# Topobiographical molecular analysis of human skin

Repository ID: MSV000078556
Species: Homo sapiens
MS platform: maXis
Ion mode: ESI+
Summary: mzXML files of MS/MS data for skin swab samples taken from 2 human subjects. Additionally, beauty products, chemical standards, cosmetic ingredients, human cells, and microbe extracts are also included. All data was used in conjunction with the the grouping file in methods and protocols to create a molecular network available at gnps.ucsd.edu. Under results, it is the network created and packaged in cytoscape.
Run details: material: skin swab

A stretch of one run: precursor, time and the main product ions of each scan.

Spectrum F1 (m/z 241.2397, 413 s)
Ion m/z  Relative
223.2040  55
206.1975  14
205.1942  100
181.1571  9
171.1401  13
167.1429  28
163.1520  16
163.0753  22
157.1199  7
153.1298  14
149.1319  31
139.1120  18
135.1165  51
129.0886  8
127.1117  8
125.1321  18
125.0952  42
123.1159  18
121.0998  36
115.0747  12
112.0800  8
111.1163  15
111.0804  11
109.1012  33
105.0327  18
97.0667  8
95.0850  8
93.0706  10

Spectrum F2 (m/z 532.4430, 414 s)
Ion m/z  Relative
530.8682  40
529.4394  45
529.3456  100
512.4224  45
493.5250  40
493.3591  57
493.0127  47
477.0518  47
474.3674  70
429.2730  49
417.2631  53
413.2761  40
389.2223  43
376.2268  51
350.1793  40
340.1979  49
323.0796  43
293.1771  51
286.1890  47
284.9894  45
231.1216  45
224.1441  47
193.1446  47
176.9840  40
164.1122  43
152.9656  43
121.0866  45
105.0005  40

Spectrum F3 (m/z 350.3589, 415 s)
Ion m/z  Relative
334.3301  4
334.3027  5
333.2966  25
331.2609  4
304.1971  3
303.1784  7
301.1530  4
293.1261  6
287.1754  5
286.1790  5
275.0877  4
268.1733  5
267.1682  4
263.0728  4
233.1848  5
179.0001  4
153.1035  5
152.0996  14
151.0974  100
147.1206  4
141.1615  4
141.1295  5
133.0843  15
119.0929  5
105.0678  5

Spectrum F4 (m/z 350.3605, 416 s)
Ion m/z  Relative
335.2998  3
334.3025  6
333.3014  27
332.2682  4
331.2639  9
303.1852  3
285.0733  3
271.2684  3
271.2133  3
233.9961  3
230.1523  3
228.0036  3
199.1342  3
187.1473  3
183.2117  5
171.0928  3
157.0850  3
152.0990  14
151.0966  100
135.0849  3
133.0858  9
129.0641  3
125.1102  3
123.1189  3
119.0820  3
113.1339  3
93.0646  3
85.1020  3

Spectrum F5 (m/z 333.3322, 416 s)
Ion m/z  Relative
331.2700  5
325.2562  7
311.6951  7
300.1600  5
296.8895  5
291.0905  5
281.1857  7
269.9998  5
219.1768  6
216.1933  7
215.1866  7
183.2090  6
151.0965  29
151.0702  6
150.0645  21
149.1283  6
149.0600  100
133.0887  5
106.0397  8
105.0335  48
93.0665  5

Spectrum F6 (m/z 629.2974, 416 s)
Ion m/z  Relative
627.3075  74
612.7862  50
611.4924  46
550.5309  54
545.2672  46
449.1695  46
447.4812  48
437.3438  46
429.2318  48
412.1733  57
410.1131  57
369.2136  46
337.1127  43
311.2425  54
295.1140  46
291.1911  57
275.2031  43
261.1077  87
247.1668  52
242.2029  43
200.1118  100
191.1409  50
181.0275  48
164.0841  65
155.0902  48
145.0969  50
141.1135  50
109.1004  46

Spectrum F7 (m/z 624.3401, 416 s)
Ion m/z  Relative
622.4135  12
622.0200  8
621.4482  11
578.7350  8
428.1121  8
427.3579  10
427.1721  8
399.3173  8
369.1360  11
355.3703  8
337.1034  22
321.2024  8
311.2505  8
273.1717  8
262.0964  8
255.2358  8
221.1159  21
165.0839  8
164.1020  8
164.0793  15
163.0751  100
154.0717  8
148.0481  8
135.1126  8
125.1347  10
121.0983  8
107.0870  8
105.0353  26

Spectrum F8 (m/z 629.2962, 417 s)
Ion m/z  Relative
612.4088  35
611.3500  33
607.2665  48
601.9765  38
590.1996  39
524.2009  32
482.3430  33
463.7698  32
385.0676  43
371.2414  33
368.1066  42
338.1052  87
337.1050  100
311.2566  51
277.2090  36
265.1829  36
261.1080  38
259.2042  32
258.9450  33
223.0589  36
171.1006  39
165.0790  30
164.0764  61
142.1186  39
133.0818  30
109.1025  30
103.0416  41
95.0857  32

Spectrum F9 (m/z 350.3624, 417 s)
Ion m/z  Relative
348.2844  4
348.2584  4
335.2816  3
334.3026  9
333.2999  20
332.1378  4
331.2586  8
330.1911  5
311.0391  4
301.1909  4
292.1805  4
291.2127  4
257.0065  6
227.1218  5
206.2029  4
201.0552  5
183.2104  6
158.0984  4
153.1058  9
152.0975  13
151.1415  4
151.0968  100
151.0168  4
141.1626  4
134.0879  5
133.0874  14
107.0698  7
99.1157  4

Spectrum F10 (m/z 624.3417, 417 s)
Ion m/z  Relative
622.4361  12
620.4327  11
586.7653  7
543.2634  7
532.6474  8
485.0937  8
442.7537  7
428.3632  9
390.0152  7
370.1489  7
369.1283  7
337.1012  34
327.1991  8
312.2747  7
267.0382  8
223.0233  12
222.1140  14
221.1167  21
198.9407  9
190.0594  7
165.0790  8
164.0808  12
163.0762  100
154.0767  7
149.0539  7
149.0247  7
141.1696  8
105.0333  31

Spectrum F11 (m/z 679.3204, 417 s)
Ion m/z  Relative
677.4832  15
523.3317  4
498.7822  4
439.3254  4
407.0306  4
384.1512  4
367.1371  6
366.1410  23
365.1359  100
358.0630  4
345.2076  5
339.1170  3
338.1088  10
337.1045  59
303.1680  3
293.1670  4
265.1732  3
263.1405  3
246.9168  3
230.1644  4
217.9482  5
215.1947  4
211.1450  3
192.1373  4
185.0924  5
163.0757  4
125.0969  3
117.0921  4

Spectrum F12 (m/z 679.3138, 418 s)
Ion m/z  Relative
677.4933  5
614.3870  7
592.8544  6
509.6805  6
501.6771  6
491.1779  6
481.4002  6
421.3387  6
413.2559  6
380.9428  7
367.1454  6
366.1362  43
365.1344  100
339.1148  9
338.1085  15
337.2595  6
337.1053  91
333.2003  6
251.1275  7
247.1356  6
244.0973  6
243.0950  6
211.1017  6
184.1171  5
179.0666  6
169.1038  7
155.1101  7
154.9937  5

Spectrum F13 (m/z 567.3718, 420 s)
Ion m/z  Relative
565.3670  8
554.4399  3
553.4266  23
552.3657  4
547.3600  4
546.3536  4
490.3583  3
489.3675  3
488.3636  24
487.4259  3
487.3618  100
472.2433  3
458.7860  3
429.2399  3
391.1270  3
372.2341  3
371.2262  15
329.2702  3
303.1955  3
299.1892  3
282.1278  3
239.1552  4
221.1404  3
202.1335  3
173.1535  3
155.9928  4
147.0434  3
138.0076  3

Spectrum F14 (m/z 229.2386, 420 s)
Ion m/z  Relative
210.1592  29
209.1532  37
202.1873  33
192.1890  34
191.1795  30
187.9845  39
187.1706  47
181.9537  42
159.1358  51
153.1272  54
150.0573  29
149.0621  57
145.9316  51
145.1400  29
145.1208  71
135.1133  46
131.1045  52
130.9981  29
125.0945  31
123.1144  47
121.1022  49
117.0918  55
111.1167  29
109.0977  31
103.0755  100
101.0621  28
97.0990  45
89.0538  29

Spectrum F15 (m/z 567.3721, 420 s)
Ion m/z  Relative
554.4214  10
553.4338  20
525.0978  8
497.4019  7
488.3641  21
488.2385  6
487.3597  100
466.3853  11
380.6672  6
371.2306  13
336.1794  8
333.2112  7
326.1855  7
319.2135  7
315.2930  13
309.1763  7
303.1874  7
301.0977  7
288.7071  9
251.1275  7
221.1416  8
189.0820  7
166.0870  8
149.0975  7
133.0874  6
121.0975  6
121.0625  7
105.0331  7

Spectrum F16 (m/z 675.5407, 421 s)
Ion m/z  Relative
673.4032  6
667.4937  5
647.3704  5
644.9847  5
629.3359  5
599.8463  5
463.1105  5
443.2970  4
424.2413  4
407.3274  4
366.1364  17
365.1377  100
365.0115  4
363.1942  5
360.1852  4
359.2754  4
345.1558  5
338.0978  5
337.1052  75
327.1451  5
317.2130  4
315.1236  6
264.1541  5
225.1693  4
177.1073  5
133.0889  7
132.0882  4
131.0664  4

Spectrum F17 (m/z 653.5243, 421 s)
Ion m/z  Relative
651.3732  3
645.4500  3
644.9393  3
575.4160  2
553.5021  2
365.1353  8
352.7513  2
339.1122  2
338.1077  19
337.1046  100
327.7639  2
311.2552  3
259.0857  2
177.1097  2
124.0806  2

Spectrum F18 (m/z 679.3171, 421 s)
Ion m/z  Relative
677.3553  7
675.9688  3
675.4445  4
670.4442  4
666.9838  3
513.2779  3
484.8352  4
371.2605  3
367.1517  3
366.1392  21
365.1362  100
362.1151  4
338.1048  19
337.2923  4
337.1040  46
336.2284  4
325.2024  3
297.2013  4
287.1518  3
254.1456  3
249.7461  3
241.1890  4
239.0877  3
228.9864  3
199.1426  4
197.1330  3
196.9935  3
131.0983  4

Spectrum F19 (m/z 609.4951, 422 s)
Ion m/z  Relative
603.4052  24
601.9285  16
601.4227  33
600.9224  54
558.2650  15
532.3857  22
531.3870  100
526.4291  39
502.7999  13
447.3722  13
429.3595  13
396.3698  41
395.3659  90
335.1922  16
333.2982  14
309.1693  12
274.1815  13
269.1640  13
262.2542  18
260.8907  13
255.2276  13
177.1121  31
164.0790  13
163.0756  32
135.0868  14
133.0851  32
131.0710  21
105.0352  15

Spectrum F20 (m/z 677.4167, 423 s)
Ion m/z  Relative
675.4500  11
674.8945  6
674.4006  7
627.4220  10
597.4188  7
571.8438  7
558.4041  8
557.4017  23
366.1389  28
365.1373  100
362.7018  6
353.2668  7
339.1718  7
338.1046  16
337.1608  6
337.1039  64
331.1745  6
290.2159  6
268.0886  6
261.1187  6
243.1239  6
239.0846  6
221.0796  6
219.0296  6
212.9749  6
131.0505  6
124.1247  7
107.8558  7

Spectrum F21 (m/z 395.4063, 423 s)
Ion m/z  Relative
378.3334  31
377.3255  100
289.2834  20
275.2691  17
255.2111  53
241.1940  30
213.1623  17
199.1486  29
195.1233  95
187.1486  19
185.1344  16
179.1790  20
177.1113  18
173.1322  35
161.1331  20
160.1224  21
159.1167  87
157.1011  21
148.1199  16
147.1176  55
145.1016  42
137.1300  20
135.1178  23
133.1010  65
131.0872  15
129.0694  23
119.0862  16
95.0843  20

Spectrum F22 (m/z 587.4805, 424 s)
Ion m/z  Relative
581.3869  32
579.9064  43
579.4138  100
578.9088  77
570.3278  27
517.6927  25
471.7897  23
456.7737  27
436.7617  23
421.2364  23
415.7979  26
379.2718  23
377.2069  23
333.1854  34
328.6752  26
315.2845  23
265.1682  23
254.1392  27
243.1568  24
232.1565  29
229.0435  26
205.1325  23
155.1026  25
153.0787  23
144.0760  27
133.0862  59
124.0780  23
95.0527  22

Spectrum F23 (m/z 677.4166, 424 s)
Ion m/z  Relative
675.4659  7
674.5045  7
558.3975  9
557.3981  19
520.3472  6
511.2481  5
499.3104  5
488.3658  6
366.1938  5
366.1386  36
365.1343  100
338.1074  10
337.1069  68
324.9370  5
296.2354  5
265.0945  5
256.9426  5
254.2152  5
249.1400  6
243.1010  7
217.1298  5
193.1199  5
163.0711  8
142.9350  6
135.0432  6
133.0267  6
121.0953  6
119.8556  5

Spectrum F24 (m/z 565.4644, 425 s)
Ion m/z  Relative
563.3540  10
562.9634  10
562.2419  10
560.3701  13
559.8860  13
559.3750  42
558.9230  9
558.8854  9
557.9005  39
557.3954  49
556.8979  100
547.4935  10
501.3031  9
481.8496  9
461.2639  16
458.7917  12
377.2214  16
337.1086  16
333.1915  13
321.1847  11
308.7185  11
285.2806  13
177.1108  18
133.0868  13
125.0836  10
117.0885  9
113.0652  12
102.0725  10

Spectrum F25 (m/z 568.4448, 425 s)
Ion m/z  Relative
566.9254  10
566.4088  29
565.9119  100
565.4084  64
565.0524  6
560.8802  6
560.3765  12
559.8702  10
559.3718  23
557.8950  6
557.3992  24
556.8927  15
544.4597  6
539.2065  6
538.3679  6
519.7852  6
377.2185  8
365.1378  8
333.1906  7
330.2417  13
329.3029  8
289.1571  6
287.6945  6
233.0846  7
199.1089  6
177.1084  13
142.1683  6
133.0852  18

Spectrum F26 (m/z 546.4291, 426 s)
Ion m/z  Relative
544.8992  10
544.4002  75
544.3090  7
543.8975  97
543.3958  100
538.3627  11
537.8614  22
537.3660  39
535.8882  15
535.3838  37
534.8883  37
534.8307  8
526.8749  8
523.8276  10
520.7104  8
509.3889  8
504.8397  8
450.2765  7
377.2152  10
372.2382  7
337.1048  21
296.1877  7
233.0779  7
221.1413  16
177.1107  11
155.0952  8
133.0846  14
102.0635  9

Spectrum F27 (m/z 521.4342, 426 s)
Ion m/z  Relative
515.8455  22
515.3505  23
513.8737  21
513.4267  11
513.3746  32
513.0754  9
512.8694  100
504.3546  12
480.8203  10
475.3000  9
463.2424  9
459.1824  9
428.2974  8
422.2453  12
406.2568  10
371.2359  11
340.2127  9
334.1847  8
330.2273  8
295.6917  9
273.3032  9
241.7854  8
231.1519  9
223.1361  10
208.0649  8
177.1090  14
159.1176  13
133.0837  26

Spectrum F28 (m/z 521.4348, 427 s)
Ion m/z  Relative
516.3427  7
515.8516  13
515.3470  28
514.8655  4
514.3696  11
514.1970  4
513.8706  16
513.4984  5
513.3737  96
512.8713  100
505.3666  6
486.7325  5
417.2487  5
415.7699  4
413.3001  6
377.2175  7
333.1860  10
329.3023  5
306.7441  4
285.2788  7
263.1991  5
232.1322  4
221.1373  13
178.1178  4
177.1138  15
135.1019  5
133.0877  11
111.0747  4

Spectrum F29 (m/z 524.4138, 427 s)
Ion m/z  Relative
522.8846  10
522.3824  51
521.8842  100
521.3853  78
516.3506  7
515.8505  23
515.3484  39
514.3739  9
513.8749  21
513.3743  22
512.8702  26
417.7358  8
414.7615  8
377.2051  10
358.2132  5
356.2252  5
352.2465  6
333.1918  9
329.3145  8
313.2802  5
274.1780  8
243.1504  9
221.1399  7
177.1102  7
133.0855  18
127.1153  6
111.1174  5

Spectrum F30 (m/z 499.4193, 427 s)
Ion m/z  Relative
497.4174  6
494.8330  6
494.5500  6
494.3360  16
493.8327  38
493.3361  49
492.3574  8
491.8650  11
491.3565  83
490.8586  100
489.3461  7
454.2826  7
421.1956  11
419.2350  7
395.7200  6
395.2229  9
384.2288  8
371.9425  6
371.7815  9
333.1812  7
306.2463  6
291.2362  7
261.1100  7
243.1506  6
221.1307  11
177.1106  9
133.0878  26
111.0697  11
